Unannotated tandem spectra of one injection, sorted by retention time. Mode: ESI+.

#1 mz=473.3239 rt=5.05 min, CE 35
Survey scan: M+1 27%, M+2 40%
431.8221	100
430.7119	71
453.8024	51
454.8480	48
455.7798	30
425.8031	30
427.4306	28
456.8987	27
410.7589	24
432.7835	19
452.8868	19
445.9035	17
426.6754	17
367.1757	16
436.7771	15
449.8062	14
457.6790	13
395.0301	11
428.1992	11
448.9909	10
444.8774	9
325.1769	8
435.7953	8
447.6583	8
300.1135	7
393.0311	6
315.1353	6
340.2307	5

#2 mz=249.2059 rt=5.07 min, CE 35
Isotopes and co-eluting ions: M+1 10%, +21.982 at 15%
172.9878	100
115.0639	37
117.0550	13
209.0249	7
175.0199	7
101.1223	6
231.0830	6
173.9520	5
206.9744	3
226.8129	2

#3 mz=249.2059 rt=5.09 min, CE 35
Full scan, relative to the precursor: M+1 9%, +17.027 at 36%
172.9739	100
115.0344	32
116.9734	12
174.9578	7
230.8526	6
101.0063	5
173.9497	2
208.9311	2

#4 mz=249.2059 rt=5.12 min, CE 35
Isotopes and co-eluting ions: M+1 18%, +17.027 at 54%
173.0272	100
114.9638	33
116.9696	13
175.0549	7
230.9817	6
100.9429	5
174.1624	3

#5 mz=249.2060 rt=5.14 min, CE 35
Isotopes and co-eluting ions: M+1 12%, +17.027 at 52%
172.9980	100
115.0253	31
116.9499	15
175.0558	8
230.9282	6
101.0302	5
174.0390	4

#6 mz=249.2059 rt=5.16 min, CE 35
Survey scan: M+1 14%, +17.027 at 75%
173.0376	100
114.9203	32
117.0265	14
175.1219	8
101.0360	7
230.7836	5
174.0409	4

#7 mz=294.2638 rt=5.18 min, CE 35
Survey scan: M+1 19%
248.9930	100
250.0226	10

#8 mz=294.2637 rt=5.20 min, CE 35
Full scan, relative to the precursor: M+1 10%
249.0722	100
250.0469	9
173.1248	3

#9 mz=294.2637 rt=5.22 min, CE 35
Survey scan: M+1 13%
249.0309	100
250.0743	5
173.0913	3

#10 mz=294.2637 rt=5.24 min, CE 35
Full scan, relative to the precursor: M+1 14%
248.9968	100
250.0393	9
173.0654	2

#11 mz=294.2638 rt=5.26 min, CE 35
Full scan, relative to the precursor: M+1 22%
249.0287	100
250.0560	4
173.0213	3

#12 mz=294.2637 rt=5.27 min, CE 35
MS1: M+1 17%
248.9722	100
250.0391	4
173.0203	2

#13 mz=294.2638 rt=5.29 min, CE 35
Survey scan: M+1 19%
249.0484	100
250.0525	6
173.0251	2

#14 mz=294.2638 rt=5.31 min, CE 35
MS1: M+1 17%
249.0525	100
250.0484	7
173.1225	3

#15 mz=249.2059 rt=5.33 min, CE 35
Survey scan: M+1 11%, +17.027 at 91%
173.0217	100
114.9511	35
116.9387	13
174.9945	7
100.9724	6
174.0862	5
231.0392	5
133.0713	2

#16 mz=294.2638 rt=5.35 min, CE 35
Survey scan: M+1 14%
249.0004	100
250.0497	9
173.0687	3

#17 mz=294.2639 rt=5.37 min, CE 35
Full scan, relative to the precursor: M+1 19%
249.0777	100
250.0831	8
173.0787	2

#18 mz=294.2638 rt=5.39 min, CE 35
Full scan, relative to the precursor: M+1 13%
248.9900	100
249.9822	9

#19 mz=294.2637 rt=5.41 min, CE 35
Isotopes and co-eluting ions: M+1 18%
249.0350	100
173.1861	2

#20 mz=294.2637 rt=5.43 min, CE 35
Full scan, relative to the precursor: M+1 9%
249.0155	100
249.9790	5
172.9902	3

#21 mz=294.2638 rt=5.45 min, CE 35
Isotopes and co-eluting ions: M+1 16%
249.0891	100
250.0444	8
172.9872	2

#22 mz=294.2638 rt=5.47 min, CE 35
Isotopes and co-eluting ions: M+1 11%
249.0558	100
250.0410	9
172.9542	2

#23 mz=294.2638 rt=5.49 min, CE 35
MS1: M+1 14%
249.0580	100
250.0668	10
173.1146	2

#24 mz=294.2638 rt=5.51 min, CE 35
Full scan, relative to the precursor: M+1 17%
249.1007	100
250.0686	6
173.0240	3

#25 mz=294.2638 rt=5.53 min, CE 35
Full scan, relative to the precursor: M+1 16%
249.0491	100
250.0677	8
173.0638	3

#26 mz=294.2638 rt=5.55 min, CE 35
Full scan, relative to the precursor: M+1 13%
249.0442	100
250.0286	10
173.0486	3

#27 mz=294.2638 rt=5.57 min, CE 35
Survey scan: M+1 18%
249.0008	100
250.0105	10
173.0882	2

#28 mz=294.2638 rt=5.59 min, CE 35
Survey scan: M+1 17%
249.0064	100
250.0432	9
173.0268	3

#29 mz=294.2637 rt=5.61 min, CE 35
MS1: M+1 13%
249.0509	100
250.0290	5
173.0627	2

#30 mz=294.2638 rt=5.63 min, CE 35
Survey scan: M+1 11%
249.0038	100
250.0407	6
173.0168	3

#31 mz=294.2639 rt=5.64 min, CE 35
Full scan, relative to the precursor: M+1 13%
249.0596	100
250.2079	7
173.0656	3

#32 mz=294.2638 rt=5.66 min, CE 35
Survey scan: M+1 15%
249.0984	100
250.0513	5
172.9802	3

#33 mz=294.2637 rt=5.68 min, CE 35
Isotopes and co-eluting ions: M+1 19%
249.0161	100
250.0908	8
173.0404	3

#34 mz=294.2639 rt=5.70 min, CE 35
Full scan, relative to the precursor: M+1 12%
249.0607	100
250.1076	6
172.9828	3

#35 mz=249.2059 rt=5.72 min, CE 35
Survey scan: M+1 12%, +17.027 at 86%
173.0196	100
115.1111	30
117.0985	11
175.0810	8
230.8682	6
101.0554	6
174.0044	4

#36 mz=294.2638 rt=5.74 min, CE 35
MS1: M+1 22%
249.0577	100
250.0658	7
173.1792	2

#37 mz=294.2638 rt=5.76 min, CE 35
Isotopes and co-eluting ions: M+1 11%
249.0081	100
250.0482	9
173.0460	2

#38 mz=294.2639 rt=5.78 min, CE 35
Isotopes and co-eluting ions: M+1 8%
249.0460	100
250.1170	6
173.0169	2

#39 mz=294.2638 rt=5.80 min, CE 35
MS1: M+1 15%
249.0654	100
250.1111	9
172.9507	2

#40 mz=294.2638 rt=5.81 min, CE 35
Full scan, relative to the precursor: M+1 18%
248.9695	100
250.0259	8
173.1159	2

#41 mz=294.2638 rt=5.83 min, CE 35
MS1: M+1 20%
249.0024	100
250.0708	6
173.0107	2

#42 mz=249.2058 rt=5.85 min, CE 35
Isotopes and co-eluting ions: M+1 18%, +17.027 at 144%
172.9632	100
115.0165	35
116.8891	14
174.9425	7
230.9639	7
101.0464	7
174.0432	6
191.0895	3
133.0270	2

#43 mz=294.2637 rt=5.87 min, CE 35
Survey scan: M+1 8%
249.0502	100
250.0679	8

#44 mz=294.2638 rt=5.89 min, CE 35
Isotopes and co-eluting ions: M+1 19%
249.0148	100
250.0288	10
173.0534	3

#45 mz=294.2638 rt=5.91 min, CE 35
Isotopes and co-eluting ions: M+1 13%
249.0515	100
250.0968	9
173.1056	3

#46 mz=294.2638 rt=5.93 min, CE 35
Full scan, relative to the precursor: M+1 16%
249.0001	100
249.9895	8
172.9526	3

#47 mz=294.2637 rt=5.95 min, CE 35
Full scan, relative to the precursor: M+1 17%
249.0388	100
250.1885	6
172.9463	2

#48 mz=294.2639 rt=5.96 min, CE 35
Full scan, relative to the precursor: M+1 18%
248.9810	100
250.0051	11
173.0336	3

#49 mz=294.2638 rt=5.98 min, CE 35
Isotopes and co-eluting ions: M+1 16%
249.0823	100
250.1242	8
173.0085	2

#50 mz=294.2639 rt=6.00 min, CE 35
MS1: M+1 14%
248.9987	100
249.9927	7
173.0075	2

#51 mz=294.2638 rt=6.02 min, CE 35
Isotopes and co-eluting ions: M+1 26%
248.9989	100
250.0371	8
173.1102	2

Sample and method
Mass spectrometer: LTQ-FT (Thermo Fisher Scientific)
Run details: a blank or control run
Dataset: Lotus japonicus flower metabolite analysis
Accession: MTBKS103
